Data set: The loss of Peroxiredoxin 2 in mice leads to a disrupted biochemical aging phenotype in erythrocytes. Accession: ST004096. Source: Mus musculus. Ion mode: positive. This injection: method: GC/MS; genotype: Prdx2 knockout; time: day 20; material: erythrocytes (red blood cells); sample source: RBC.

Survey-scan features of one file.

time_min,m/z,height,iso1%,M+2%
14.72,283.2,3.0e5,-,-
14.72,194.1,2.8e5,-,-
14.72,254.7,2.8e5,-,-
14.72,129.0,2.6e7,16,19
14.72,73.1,1.4e7,-,-
14.72,75.0,9.7e6,-,-
14.72,95.1,7.6e6,13,25
14.72,119.1,6.7e6,-,-
14.72,121.1,6.7e6,-,-
14.72,57.1,6.6e6,5,5
14.72,81.1,6.0e6,12,-
14.72,69.0,5.7e6,-,-
14.72,55.1,5.5e6,-,-
14.72,145.1,5.3e6,-,-
14.72,107.1,5.2e6,-,-
14.72,105.1,5.0e6,-,-
14.72,133.1,4.8e6,-,-
14.72,328.4,4.8e6,-,-
14.72,71.1,4.5e6,9,-
14.72,93.1,4.1e6,-,-
14.72,159.2,3.8e6,-,-
14.72,120.1,3.7e6,-,-
14.72,109.1,3.7e6,-,-
14.72,91.1,3.6e6,-,-
14.72,79.1,3.6e6,-,-
14.72,143.1,3.3e6,-,-
14.72,67.1,3.3e6,-,-
14.72,161.2,3.2e6,-,-
14.72,83.1,3.2e6,-,-
14.72,135.1,3.2e6,-,-
14.72,255.3,3.0e6,17,7
14.72,128.0,2.5e6,-,-
14.72,160.2,2.5e6,-,-
14.72,117.1,2.2e6,-,-
14.72,74.1,2.1e6,-,-
14.72,217.3,1.6e6,-,-
14.72,106.2,1.6e6,-,-
14.72,157.1,1.5e6,-,-
14.72,175.2,1.4e6,-,-
14.72,77.0,1.4e6,-,-
14.72,155.1,1.4e6,-,-
14.72,215.2,1.4e6,-,-
14.72,108.2,1.3e6,-,-
14.72,326.4,1.2e6,-,-
14.72,199.2,1.2e6,-,-
14.72,158.1,1.2e6,-,-
14.72,118.1,1.1e6,-,-
14.72,187.2,1.0e6,-,-
14.72,92.2,1.0e6,-,-
14.72,115.1,9.5e5,-,-
14.72,70.2,9.4e5,-,-
14.72,56.1,9.3e5,-,-
14.72,214.3,9.1e5,-,-
14.72,193.2,9.0e5,-,-
14.72,142.2,8.8e5,-,-
14.72,245.2,8.7e5,-,-
14.72,171.2,8.5e5,-,-
14.72,259.3,8.4e5,-,-
14.72,274.4,8.2e5,-,-
14.72,85.1,8.0e5,-,-
14.72,197.2,7.3e5,-,-
14.72,80.1,6.8e5,-,-
14.72,229.3,6.5e5,-,-
14.72,103.1,5.9e5,-,-
14.72,169.1,5.6e5,-,-
14.72,196.3,5.5e5,-,-
14.72,216.3,5.2e5,-,-
14.72,90.1,5.1e5,-,-
14.72,241.3,5.0e5,-,-
14.72,325.0,5.0e5,-,-
14.72,101.1,5.0e5,-,-
14.72,156.2,4.9e5,-,-
14.72,202.2,4.9e5,-,-
14.72,188.2,4.7e5,-,-
14.72,181.2,4.5e5,-,-
14.72,212.2,4.4e5,-,-
14.72,183.2,4.2e5,-,-
14.72,182.2,4.0e5,-,-
14.72,339.4,3.9e5,-,-
14.72,209.1,3.7e5,-,-
14.72,299.3,3.6e5,-,-
14.72,89.1,3.5e5,-,-
14.72,194.3,3.5e5,-,-
14.72,61.1,3.5e5,-,-
14.72,53.1,3.4e5,-,-
14.72,54.2,3.3e5,-,-
14.72,311.3,3.2e5,-,-
14.72,313.4,3.1e5,-,-
14.72,168.2,3.0e5,-,-
14.72,457.6,3.0e5,-,-
14.72,184.4,2.9e5,-,-
14.72,170.1,2.9e5,-,-
14.94,206.3,4.3e5,-,-
14.99,72.4,3.7e5,-,-
15.09,341.1,4.5e5,-,-
15.35,191.1,3.0e5,-,-
15.40,280.6,2.8e5,-,-
15.47,72.4,2.7e5,-,-
15.54,206.3,2.7e5,-,-
15.60,206.4,3.1e5,-,-
15.65,72.5,4.4e5,-,-
15.66,206.2,3.4e5,-,-
15.88,311.3,4.1e5,-,-
15.93,206.3,3.9e5,-,-
16.30,206.3,3.6e5,-,-
16.37,311.3,7.5e5,32,-
16.41,341.1,3.5e5,-,-
16.47,280.6,2.7e5,-,-
16.53,146.7,3.1e5,-,-
16.54,206.4,3.7e5,-,-
16.60,206.1,3.0e5,-,-
16.68,206.5,4.8e5,-,-
16.83,72.5,2.7e5,-,-
16.88,206.4,4.6e5,-,-
17.19,206.4,3.5e5,-,-
17.36,72.4,2.8e5,-,-
17.50,206.2,2.9e5,-,-
17.62,206.4,2.9e5,-,-
17.76,206.4,6.7e5,-,-
17.97,206.2,2.9e5,-,-
